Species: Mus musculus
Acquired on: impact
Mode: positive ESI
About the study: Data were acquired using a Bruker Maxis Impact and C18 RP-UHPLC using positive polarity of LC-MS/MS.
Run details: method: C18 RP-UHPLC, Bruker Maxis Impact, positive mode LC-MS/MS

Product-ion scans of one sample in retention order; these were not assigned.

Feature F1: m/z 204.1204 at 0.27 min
84.0792 19
85.0266 100
85.0631 5
86.0297 6
102.0889 34
129.0766 4
144.0987 8
202.1768 16
204.1205 4

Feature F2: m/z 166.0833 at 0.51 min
79.0526 3
84.9581 3
91.0515 5
93.0676 5
103.0523 72
104.0559 5
119.0713 4
120.0781 100
121.0810 12

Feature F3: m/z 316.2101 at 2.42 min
81.0689 8
84.0795 6
95.0837 4
102.0893 100
103.0920 9
115.0362 16
123.1136 41
124.1181 6
128.1035 13
184.1662 4
316.2078 22

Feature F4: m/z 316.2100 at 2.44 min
81.0688 8
84.0802 7
102.0891 100
103.0921 6
115.0363 13
123.1140 38
128.1028 12
149.0541 4
316.2086 14

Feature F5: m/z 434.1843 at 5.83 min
107.0827 26
111.0419 4
119.0835 100
120.0872 15
124.9882 4
129.0496 4
131.0165 4
133.0982 5
135.0778 61
136.0816 6
142.9975 3
144.0232 9
153.0304 8
166.0358 15
169.0487 3
175.0404 6
178.0518 4
185.0085 6
203.0195 4
233.0734 11
300.1089 5
303.1162 9

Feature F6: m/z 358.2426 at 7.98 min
95.0826 13
116.9607 13
146.9712 40
160.9494 14
162.9878 10
164.9812 100
172.9901 10
178.9611 38
221.0075 16
239.0184 18
307.1373 14
309.1507 19
311.1636 49
312.1671 12
313.2740 12
327.1580 21
328.1668 8
329.1746 57
330.1759 12
346.1894 9
347.1900 30
348.1877 8

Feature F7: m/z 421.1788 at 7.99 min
120.9111 8
122.9082 3
134.9267 8
146.9699 7
152.9374 4
163.9776 3
164.9348 10
164.9816 14
178.9598 5
180.9481 4
181.9499 9
182.9474 100
183.9507 6
184.9450 32
200.9571 5
313.2704 9

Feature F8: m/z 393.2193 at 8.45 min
116.9813 11
158.9920 19
173.0098 12
174.9877 18
176.9992 10
184.9827 16
189.0066 18
213.0389 10
307.1340 31
309.1496 47
310.1472 10
311.1643 100
313.1681 15
325.1462 17
327.1581 57
328.1672 12
329.1756 92
330.1782 22
331.1729 11
347.1862 65
349.1855 12
365.1939 15

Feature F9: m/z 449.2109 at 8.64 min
120.9154 3
122.9060 3
134.9278 4
136.9264 5
146.9704 4
163.9831 3
164.9394 7
164.9816 9
178.9610 6
180.9528 5
181.9515 13
182.9470 100
183.9491 10
184.9453 36
185.9487 4
186.9437 4
200.9582 6
341.3028 5
447.2906 3

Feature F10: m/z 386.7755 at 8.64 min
109.0985 9
146.9707 27
164.9818 96
178.9618 24
189.0037 7
190.9966 9
208.9940 7
221.0054 8
239.0183 18
335.1650 14
337.1812 20
338.1977 11
339.1956 51
340.1944 10
341.3002 19
355.1911 26
356.2077 19
357.2073 100
358.2109 21
375.2185 36
376.2227 8
384.3262 14

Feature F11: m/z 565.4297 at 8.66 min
95.0838 10
164.9817 17
221.0074 10
239.0170 15
241.0186 14
267.2674 23
285.2776 9
339.1968 39
341.3033 62
342.3070 19
357.2068 55
358.2057 14
375.2189 30
413.2320 28
415.2358 9
430.2475 10
431.2451 100
432.2488 25
433.2484 21
434.2461 13
487.2715 11
505.2831 15

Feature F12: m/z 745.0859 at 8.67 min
109.0973 11
267.2669 58
268.2674 12
339.1963 23
341.3038 100
342.3078 23
357.2089 32
375.2177 19
381.2999 23
382.2987 43
383.3014 40
386.2728 22
387.2743 24
413.2338 40
431.2446 68
432.2456 23
433.2469 18
435.2396 13
487.2720 18
489.2728 13
505.2809 25
507.2819 14

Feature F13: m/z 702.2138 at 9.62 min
73.0451 8
149.0410 12
223.0602 38
224.0610 10
225.0417 10
266.9956 9
281.0497 19
285.0066 19
297.0802 13
299.0620 35
300.0603 11
301.0572 9
341.0151 11
355.0659 100
356.0692 32
357.0684 23
359.0265 32
371.0974 25
372.0988 13
429.0859 25
430.0873 12
445.1148 8

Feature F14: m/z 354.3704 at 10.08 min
102.0906 5
354.3708 100

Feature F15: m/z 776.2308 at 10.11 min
167.0577 7
223.0602 27
224.0612 12
266.9964 12
281.0498 24
285.0073 23
297.0803 14
299.0582 48
301.0583 9
341.0147 21
342.0183 8
355.0681 100
356.0706 35
357.0659 20
359.0278 33
371.1001 39
372.1013 14
373.0986 6
429.0892 21
430.0863 10
431.0835 8
445.1215 12
